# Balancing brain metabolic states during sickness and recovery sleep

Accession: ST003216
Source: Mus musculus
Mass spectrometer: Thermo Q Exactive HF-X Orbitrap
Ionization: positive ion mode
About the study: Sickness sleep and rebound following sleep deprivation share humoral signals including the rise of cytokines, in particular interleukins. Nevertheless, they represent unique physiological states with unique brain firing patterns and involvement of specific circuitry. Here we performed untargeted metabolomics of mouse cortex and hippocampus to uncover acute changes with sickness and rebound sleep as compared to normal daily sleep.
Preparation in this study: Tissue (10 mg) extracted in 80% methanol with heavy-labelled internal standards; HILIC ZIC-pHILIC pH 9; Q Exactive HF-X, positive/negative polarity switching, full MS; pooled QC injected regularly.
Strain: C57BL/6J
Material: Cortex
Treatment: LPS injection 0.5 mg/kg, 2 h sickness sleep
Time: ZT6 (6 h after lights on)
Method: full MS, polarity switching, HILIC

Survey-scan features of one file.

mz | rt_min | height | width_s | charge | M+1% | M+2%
621.442 | 11.15 | 7.1e5 | 15 | - | - | -
135.101 | 11.17 | 3.2e6 | 76 | - | - | -
710.362 | 11.17 | 4.1e5 | 33 | - | - | -
621.067 | 11.17 | 2.9e5 | 13 | - | - | -
176.953 | 11.19 | 2.5e6 | 7 | - | - | -
205.155 | 11.19 | 1.6e6 | 9 | - | - | -
714.725 | 11.19 | 6.5e5 | 18 | - | - | -
779.609 | 11.19 | 3.7e5 | 9 | - | - | -
74.096 | 11.21 | 6.4e5 | 129 | - | - | -
193.988 | 11.21 | 3.3e5 | 17 | - | - | -
188.115 | 11.23 | 1.2e6 | 9 | 2 | 27 | -
621.568 | 11.23 | 4.5e5 | 18 | - | - | -
177.014 | 11.23 | 3.3e5 | 21 | - | - | -
176.951 | 11.24 | 2.6e6 | 8 | - | - | -
710.076 | 11.24 | 9.4e5 | 9 | - | - | -
212.089 | 11.24 | 4.9e5 | 20 | - | - | -
714.809 | 11.24 | 4.3e5 | 27 | - | - | -
105.104 | 11.24 | 2.8e5 | 9 | - | - | -
612.765 | 11.26 | 8.4e5 | 15 | - | - | -
212.100 | 11.26 | 5.5e5 | 56 | - | - | -
259.021 | 11.26 | 4.1e5 | 8 | - | - | -
304.248 | 11.26 | 3.9e5 | 7 | - | - | -
444.031 | 11.28 | 1.1e6 | 10 | - | - | -
714.557 | 11.28 | 8.1e5 | 6 | - | - | -
176.982 | 11.28 | 5.4e5 | 11 | - | - | -
196.080 | 11.28 | 3.1e5 | 17 | - | - | -
714.977 | 11.28 | 2.8e5 | 9 | - | - | -
726.846 | 11.30 | 3.1e5 | 8 | - | - | -
709.790 | 11.32 | 5.8e5 | 8 | - | - | -
212.121 | 11.32 | 4.5e5 | 52 | - | - | -
215.094 | 11.32 | 3.7e5 | 46 | - | - | -
105.104 | 11.34 | 6.6e5 | 10 | - | - | -
131.118 | 11.34 | 3.1e5 | 13 | - | - | -
104.098 | 11.36 | 1.7e6 | 8 | - | - | -
176.985 | 11.36 | 4.7e5 | 16 | - | - | -
779.699 | 11.36 | 3.4e5 | 13 | - | - | -
715.061 | 11.36 | 3.3e5 | 7 | - | - | -
105.074 | 11.36 | 3.1e5 | 59 | - | - | -
104.109 | 11.37 | 3.1e6 | 8 | - | - | -
104.116 | 11.37 | 1.7e6 | 8 | - | - | -
104.110 | 11.37 | 1.2e6 | 7 | - | - | -
95.997 | 11.37 | 6.8e5 | 9 | - | - | -
714.390 | 11.37 | 3.0e5 | 13 | - | - | -
176.990 | 11.39 | 2.1e6 | 20 | - | - | -
195.977 | 11.39 | 5.7e5 | 36 | - | - | -
122.071 | 11.39 | 2.9e5 | 19 | - | - | -
612.693 | 11.41 | 5.0e5 | 12 | - | - | -
129.018 | 11.43 | 9.8e5 | 10 | - | - | -
147.029 | 11.43 | 6.0e5 | 9 | - | - | -
212.101 | 11.43 | 5.6e5 | 120 | - | - | -
139.003 | 11.45 | 9.0e5 | 10 | - | - | -
129.091 | 11.45 | 8.5e5 | 131 | - | - | -
111.008 | 11.45 | 4.5e5 | 6 | - | - | -
193.034 | 11.45 | 4.2e5 | 9 | - | - | -
265.111 | 11.47 | 6.3e5 | 16 | - | - | -
354.914 | 11.47 | 3.2e5 | 32 | - | - | -
176.967 | 11.49 | 2.2e6 | 6 | - | - | -
98.984 | 11.50 | 2.9e6 | 27 | - | - | -
176.953 | 11.52 | 1.3e6 | 3 | - | - | -
516.967 | 11.54 | 7.3e5 | 9 | - | - | -
406.145 | 11.54 | 4.5e5 | 8 | - | - | -
414.862 | 11.54 | 4.1e5 | 31 | - | - | -
322.992 | 11.56 | 3.8e6 | 9 | 1 | 7 | -
341.003 | 11.56 | 1.5e6 | 9 | - | - | -
614.772 | 11.56 | 4.2e5 | 11 | - | - | -
104.071 | 11.58 | 5.9e6 | 19 | - | - | -
224.076 | 11.58 | 3.8e5 | 8 | - | - | -
176.966 | 11.60 | 1.9e6 | 9 | - | - | -
176.967 | 11.60 | 1.7e6 | 22 | - | - | -
212.090 | 11.60 | 4.8e5 | 12 | - | - | -
492.877 | 11.60 | 3.1e5 | 9 | - | - | -
333.940 | 11.62 | 6.9e5 | 10 | - | - | -
316.914 | 11.62 | 4.7e5 | 10 | - | - | -
306.075 | 11.62 | 3.0e5 | 11 | - | - | -
150.055 | 11.63 | 2.9e5 | 24 | - | - | -
104.107 | 11.65 | 1.7e6 | 13 | - | - | -
175.144 | 11.67 | 1.5e6 | 10 | 1 | 8 | -
193.993 | 11.67 | 8.4e5 | 19 | - | - | -
212.090 | 11.67 | 5.3e5 | 26 | - | - | -
122.081 | 11.69 | 2.9e6 | 17 | - | - | -
176.990 | 11.69 | 1.5e6 | 11 | - | - | -
194.019 | 11.69 | 6.4e5 | 11 | - | - | -
152.071 | 11.71 | 5.3e5 | 37 | - | - | -
621.569 | 11.71 | 3.5e5 | 7 | - | - | -
640.044 | 11.71 | 3.3e5 | 7 | - | - | -
424.102 | 11.73 | 3.2e5 | 9 | - | - | -
176.952 | 11.77 | 1.7e6 | 6 | - | - | -
104.071 | 11.78 | 5.6e6 | 7 | - | - | -
352.881 | 11.78 | 4.4e5 | 10 | - | - | -
114.055 | 11.80 | 2.8e5 | 96 | - | - | -
176.953 | 11.82 | 1.5e6 | 6 | - | - | -
321.912 | 11.82 | 8.4e5 | 22 | - | - | -
275.943 | 11.82 | 5.8e5 | 20 | - | - | -
258.917 | 11.84 | 4.3e5 | 17 | - | - | -
251.047 | 11.86 | 3.3e5 | 118 | - | - | -
176.985 | 11.86 | 3.1e5 | 17 | - | - | -
194.084 | 11.88 | 4.2e6 | 15 | - | - | -
203.150 | 11.88 | 3.2e6 | 12 | 1 | 8 | -
135.101 | 11.88 | 3.1e6 | 10 | - | - | -
176.990 | 11.88 | 1.5e6 | 12 | - | - | -
194.020 | 11.88 | 5.9e5 | 11 | - | - | -
122.081 | 11.90 | 2.7e6 | 10 | - | - | -
193.993 | 11.90 | 7.5e5 | 21 | - | - | -
340.019 | 11.90 | 3.0e5 | 8 | - | - | -
199.987 | 11.91 | 3.0e6 | 13 | - | - | -
406.145 | 11.91 | 7.4e5 | 8 | - | - | -
456.850 | 11.93 | 4.1e5 | 19 | - | - | -
523.997 | 11.93 | 2.8e5 | 11 | - | - | -
176.952 | 11.95 | 1.5e6 | 8 | - | - | -
176.967 | 11.97 | 1.7e6 | 27 | - | - | -
341.003 | 11.99 | 2.3e6 | 8 | 1 | 7 | -
516.967 | 11.99 | 9.7e5 | 7 | - | - | -
692.931 | 11.99 | 5.5e5 | 7 | - | - | -
397.920 | 11.99 | 4.5e5 | 64 | - | - | -
136.022 | 12.01 | 1.4e6 | 547 | - | - | -
358.029 | 12.01 | 4.6e5 | 8 | - | - | -
334.924 | 12.01 | 4.3e5 | 59 | - | - | -
176.978 | 12.03 | 5.4e5 | 16 | - | - | -
190.050 | 12.05 | 5.3e5 | 210 | - | - | -
194.020 | 12.05 | 5.0e5 | 12 | - | - | -
176.976 | 12.06 | 1.4e6 | 83 | - | - | -
176.990 | 12.06 | 1.3e6 | 12 | - | - | -
238.024 | 12.06 | 4.8e5 | 12 | - | - | -
352.989 | 12.06 | 3.6e5 | 12 | - | - | -
135.102 | 12.08 | 3.2e6 | 11 | - | - | -
124.097 | 12.12 | 2.3e6 | 208 | - | - | -
193.976 | 12.14 | 4.8e5 | 11 | - | - | -
352.881 | 12.14 | 3.7e5 | 13 | - | - | -
164.128 | 12.16 | 2.8e5 | 19 | - | - | -
176.952 | 12.18 | 1.2e6 | 11 | - | - | -
122.081 | 12.20 | 2.7e6 | 13 | - | - | -
128.107 | 12.20 | 2.2e6 | 12 | - | - | -
130.086 | 12.21 | 1.1e6 | 12 | - | - | -
176.967 | 12.23 | 1.4e6 | 18 | - | - | -
84.081 | 12.23 | 4.7e5 | 11 | - | - | -
212.090 | 12.23 | 4.6e5 | 32 | - | - | -
190.163 | 12.25 | 2.6e6 | 11 | 1 | 4 | -
98.984 | 12.25 | 2.1e6 | 24 | - | - | -
176.953 | 12.25 | 8.8e5 | 7 | - | - | -
194.019 | 12.25 | 3.9e5 | 21 | - | - | -
176.990 | 12.27 | 1.1e6 | 17 | - | - | -
176.964 | 12.27 | 5.5e5 | 10 | - | - | -
193.993 | 12.27 | 5.4e5 | 45 | - | - | -
104.071 | 12.29 | 5.5e6 | 28 | - | - | -
86.060 | 12.29 | 1.7e6 | 117 | - | - | -
176.977 | 12.29 | 6.9e5 | 48 | - | - | -
352.988 | 12.29 | 3.5e5 | 19 | - | - | -
176.967 | 12.31 | 1.3e6 | 49 | - | - | -
124.087 | 12.33 | 2.1e6 | 31 | - | - | -
103.087 | 12.34 | 6.2e5 | 11 | - | - | -
135.102 | 12.36 | 3.4e6 | 10 | - | - | -
100.112 | 12.38 | 3.7e5 | 27 | - | - | -
401.879 | 12.44 | 5.1e5 | 17 | - | - | -
176.991 | 12.46 | 6.0e5 | 9 | - | - | -
212.089 | 12.46 | 4.5e5 | 13 | - | - | -
98.984 | 12.48 | 2.0e6 | 8 | - | - | -
132.102 | 12.49 | 2.6e6 | 18 | - | - | -
122.081 | 12.51 | 3.3e6 | 19 | - | - | -
212.089 | 12.51 | 4.7e5 | 13 | - | - | -
124.097 | 12.53 | 2.2e6 | 16 | - | - | -
130.050 | 12.55 | 4.1e6 | 27 | - | - | -
352.947 | 12.55 | 5.1e5 | 40 | - | - | -
114.066 | 12.57 | 2.9e6 | 157 | - | - | -
98.984 | 12.57 | 1.7e6 | 7 | - | - | -
191.139 | 12.57 | 9.5e5 | 11 | - | - | -
199.987 | 12.59 | 2.5e6 | 143 | - | - | -
176.952 | 12.59 | 1.0e6 | 35 | - | - | -
176.991 | 12.59 | 5.1e5 | 10 | - | - | -
213.095 | 12.59 | 4.3e5 | 87 | - | - | -
194.084 | 12.61 | 4.5e6 | 41 | - | - | -
194.084 | 12.66 | 4.0e6 | 8 | - | - | -
322.077 | 12.68 | 3.0e6 | 9 | 1 | 13 | -
104.071 | 12.70 | 5.6e6 | 29 | - | - | -
130.050 | 12.70 | 4.0e6 | 7 | - | - | -
133.097 | 12.70 | 5.9e5 | 12 | - | - | -
116.071 | 12.70 | 5.9e5 | 19 | - | - | -
352.924 | 12.70 | 5.5e5 | 50 | - | - | -
212.089 | 12.70 | 5.0e5 | 40 | - | - | -
176.991 | 12.70 | 4.9e5 | 18 | - | - | -
352.881 | 12.70 | 3.4e5 | 52 | - | - | -
304.066 | 12.70 | 2.7e5 | 9 | - | - | -
122.081 | 12.72 | 2.8e6 | 10 | 1 | 5 | -
176.967 | 12.72 | 1.1e6 | 10 | - | - | -
128.107 | 12.74 | 2.3e6 | 16 | - | - | -
98.984 | 12.74 | 1.8e6 | 10 | - | - | -
161.128 | 12.76 | 3.7e6 | 4 | - | - | -
148.060 | 12.76 | 1.1e6 | 13 | - | - | -
124.097 | 12.77 | 2.0e6 | 7 | - | - | -
352.948 | 12.77 | 5.2e5 | 63 | - | - | -
176.968 | 12.79 | 9.2e5 | 9 | - | - | -
135.101 | 12.81 | 3.2e6 | 7 | - | - | -
152.128 | 12.83 | 1.9e6 | 439 | - | - | -
72.081 | 12.83 | 7.7e5 | 19 | - | - | -
130.050 | 12.85 | 3.7e6 | 13 | - | - | -
123.594 | 12.85 | 6.5e5 | 10 | - | - | -
144.102 | 12.87 | 2.8e6 | 11 | 1 | 6 | -
193.993 | 12.87 | 4.8e5 | 39 | - | - | -
513.056 | 12.87 | 3.8e5 | 12 | - | - | -
98.984 | 12.89 | 1.9e6 | 8 | - | - | -
124.087 | 12.89 | 1.8e6 | 10 | - | - | -
